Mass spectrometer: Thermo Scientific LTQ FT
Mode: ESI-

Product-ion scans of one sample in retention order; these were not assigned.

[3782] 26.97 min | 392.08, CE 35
vs (> 50 %): m/z 270.98
m (5–20 %): m/z 272.10

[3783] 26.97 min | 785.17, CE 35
vs (> 50 %): m/z 271.00,391.90

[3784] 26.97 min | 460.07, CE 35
vs (> 50 %): m/z 413.92

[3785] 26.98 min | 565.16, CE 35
vs (> 50 %): m/z 271.02
m (5–20 %): m/z 272.09,445.11
w (≤ 5 %): m/z 521.26

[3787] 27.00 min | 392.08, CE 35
vs (> 50 %): m/z 271.05
m (5–20 %): m/z 271.95

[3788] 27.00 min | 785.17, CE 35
vs (> 50 %): m/z 271.09,391.91

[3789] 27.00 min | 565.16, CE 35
vs (> 50 %): m/z 270.98
m (5–20 %): m/z 271.99,445.09

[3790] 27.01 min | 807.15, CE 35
vs (> 50 %): m/z 413.95
m (5–20 %): m/z 270.99,415.00

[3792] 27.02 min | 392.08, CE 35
vs (> 50 %): m/z 271.01
m (5–20 %): m/z 272.09

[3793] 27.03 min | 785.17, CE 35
vs (> 50 %): m/z 271.00,391.91

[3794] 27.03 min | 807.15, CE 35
vs (> 50 %): m/z 413.96
m (5–20 %): m/z 271.02,415.02

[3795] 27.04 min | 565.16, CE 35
vs (> 50 %): m/z 271.03
m (5–20 %): m/z 272.01,445.08

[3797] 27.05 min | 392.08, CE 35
vs (> 50 %): m/z 271.02
m (5–20 %): m/z 272.00

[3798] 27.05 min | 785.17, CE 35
vs (> 50 %): m/z 271.06,391.86

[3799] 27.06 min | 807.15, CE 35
vs (> 50 %): m/z 414.01
m (5–20 %): m/z 271.03,414.98
w (≤ 5 %): m/z 788.68

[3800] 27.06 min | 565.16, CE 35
vs (> 50 %): m/z 271.06
m (5–20 %): m/z 272.00,444.99

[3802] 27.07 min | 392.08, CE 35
vs (> 50 %): m/z 270.97
m (5–20 %): m/z 272.00

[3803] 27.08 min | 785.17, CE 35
vs (> 50 %): m/z 271.04,391.93

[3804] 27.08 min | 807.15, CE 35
vs (> 50 %): m/z 413.92
m (5–20 %): m/z 270.98,414.89
w (≤ 5 %): m/z 534.65

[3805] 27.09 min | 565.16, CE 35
vs (> 50 %): m/z 271.01
m (5–20 %): m/z 272.08,445.09

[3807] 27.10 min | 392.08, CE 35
vs (> 50 %): m/z 271.02
m (5–20 %): m/z 272.02

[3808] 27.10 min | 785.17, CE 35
vs (> 50 %): m/z 270.98,391.88

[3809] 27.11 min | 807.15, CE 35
vs (> 50 %): m/z 413.99
m (5–20 %): m/z 271.00,415.10
w (≤ 5 %): m/z 534.68

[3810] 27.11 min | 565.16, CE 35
vs (> 50 %): m/z 271.02
m (5–20 %): m/z 272.10,445.04

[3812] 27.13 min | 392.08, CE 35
vs (> 50 %): m/z 270.99
m (5–20 %): m/z 272.08

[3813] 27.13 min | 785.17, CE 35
vs (> 50 %): m/z 271.02,391.94

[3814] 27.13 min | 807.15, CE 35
vs (> 50 %): m/z 413.98
m (5–20 %): m/z 271.04,415.04

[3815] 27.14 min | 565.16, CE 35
vs (> 50 %): m/z 270.96
m (5–20 %): m/z 271.97,444.99

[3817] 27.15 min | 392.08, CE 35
vs (> 50 %): m/z 271.02
m (5–20 %): m/z 271.97

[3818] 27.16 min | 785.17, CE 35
vs (> 50 %): m/z 271.04,391.84

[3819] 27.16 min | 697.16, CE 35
vs (> 50 %): m/z 652.98
m (5–20 %): m/z 449.01,491.01
w (≤ 5 %): m/z 649.05,654.00

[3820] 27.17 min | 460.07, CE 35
vs (> 50 %): m/z 413.93

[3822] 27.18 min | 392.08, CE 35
vs (> 50 %): m/z 270.98
m (5–20 %): m/z 272.07

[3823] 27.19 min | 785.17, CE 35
vs (> 50 %): m/z 271.06,392.02
w (≤ 5 %): m/z 737.64,738.87,740.98

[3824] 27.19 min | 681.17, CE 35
vs (> 50 %): m/z 433.08
s (20–50 %): m/z 475.07
w (≤ 5 %): m/z 632.94,636.62

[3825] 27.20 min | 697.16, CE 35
vs (> 50 %): m/z 652.94
m (5–20 %): m/z 449.00,491.02
w (≤ 5 %): m/z 654.01,666.12

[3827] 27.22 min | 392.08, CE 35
vs (> 50 %): m/z 270.98
m (5–20 %): m/z 272.01

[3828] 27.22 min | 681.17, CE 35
vs (> 50 %): m/z 432.99
m (5–20 %): m/z 475.04,636.96

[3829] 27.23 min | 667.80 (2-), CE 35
vs (> 50 %): m/z 644.53
s (20–50 %): m/z 621.77

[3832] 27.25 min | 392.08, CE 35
vs (> 50 %): m/z 270.98
m (5–20 %): m/z 272.00

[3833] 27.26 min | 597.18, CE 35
vs (> 50 %): m/z 357.07,476.97
s (20–50 %): m/z 387.10
m (5–20 %): m/z 271.11,358.11,388.07,417.08,434.92,459.09,477.89,489.02,507.13,578.96
w (≤ 5 %): m/z 579.98

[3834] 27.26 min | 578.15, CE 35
vs (> 50 %): m/z 305.95
m (5–20 %): m/z 253.95,271.03,272.04,306.94
w (≤ 5 %): m/z 288.06,433.07

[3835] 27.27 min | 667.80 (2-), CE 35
vs (> 50 %): m/z 644.53
s (20–50 %): m/z 621.81

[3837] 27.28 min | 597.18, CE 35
vs (> 50 %): m/z 357.08,477.00
s (20–50 %): m/z 387.07
m (5–20 %): m/z 271.02,358.21,388.19,417.03,435.10,459.03,477.96,489.11,506.96,579.02
w (≤ 5 %): m/z 580.05

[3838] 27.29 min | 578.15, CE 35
vs (> 50 %): m/z 305.98
m (5–20 %): m/z 271.05,306.96
w (≤ 5 %): m/z 254.07,272.10,287.99,433.16

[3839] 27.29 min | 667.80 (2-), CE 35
vs (> 50 %): m/z 644.57
s (20–50 %): m/z 621.70
w (≤ 5 %): m/z 619.86

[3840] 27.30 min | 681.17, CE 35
vs (> 50 %): m/z 433.09
m (5–20 %): m/z 475.04,636.76

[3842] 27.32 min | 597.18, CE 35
vs (> 50 %): m/z 357.08,476.98
s (20–50 %): m/z 387.05
m (5–20 %): m/z 271.03,358.18,388.21,417.14,434.98,459.05,478.11,489.01,507.09,579.00,580.06

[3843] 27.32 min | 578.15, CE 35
vs (> 50 %): m/z 306.02
m (5–20 %): m/z 271.05,306.99
w (≤ 5 %): m/z 254.08,272.05

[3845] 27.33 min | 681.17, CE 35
vs (> 50 %): m/z 433.04
m (5–20 %): m/z 475.07,636.68

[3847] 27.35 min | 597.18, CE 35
vs (> 50 %): m/z 357.06,477.03
s (20–50 %): m/z 387.07,478.00
m (5–20 %): m/z 271.07,358.20,388.06,417.03,459.06,489.12,507.06,579.08
w (≤ 5 %): m/z 418.04,435.07

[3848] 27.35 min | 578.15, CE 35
vs (> 50 %): m/z 305.97
m (5–20 %): m/z 272.13,307.00
w (≤ 5 %): m/z 254.05,271.01,288.06

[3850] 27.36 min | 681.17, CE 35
vs (> 50 %): m/z 433.00
m (5–20 %): m/z 475.10,636.93

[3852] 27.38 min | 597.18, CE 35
vs (> 50 %): m/z 357.05,476.97
s (20–50 %): m/z 387.05
m (5–20 %): m/z 270.98,358.08,388.12,417.05,435.11,459.07,477.97,489.13,506.99,579.05
w (≤ 5 %): m/z 580.07

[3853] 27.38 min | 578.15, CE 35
vs (> 50 %): m/z 305.99
m (5–20 %): m/z 254.10,272.12,307.10
w (≤ 5 %): m/z 271.07,288.00

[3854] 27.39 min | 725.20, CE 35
vs (> 50 %): m/z 575.07,593.01
s (20–50 %): m/z 254.99,283.97,284.98,327.04,576.13,594.03
m (5–20 %): m/z 256.08,257.07,285.98,308.90,393.02,678.91

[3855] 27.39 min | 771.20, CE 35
vs (> 50 %): m/z 301.00
m (5–20 %): m/z 300.25,301.97,590.99,609.17
w (≤ 5 %): m/z 724.99,727.09

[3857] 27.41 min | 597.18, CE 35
vs (> 50 %): m/z 357.12,476.98
s (20–50 %): m/z 387.08,478.08
m (5–20 %): m/z 271.08,358.08,388.03,417.04,459.14,489.11,507.03,579.10
w (≤ 5 %): m/z 435.10,580.15

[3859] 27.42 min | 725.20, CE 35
vs (> 50 %): m/z 575.07,593.11
s (20–50 %): m/z 255.00,284.03,285.01,326.98,576.06,594.09
m (5–20 %): m/z 256.28,257.09,286.05,308.98,459.07,678.74

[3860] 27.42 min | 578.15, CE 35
vs (> 50 %): m/z 306.03
m (5–20 %): m/z 271.96,306.99
w (≤ 5 %): m/z 254.06,270.97,287.91
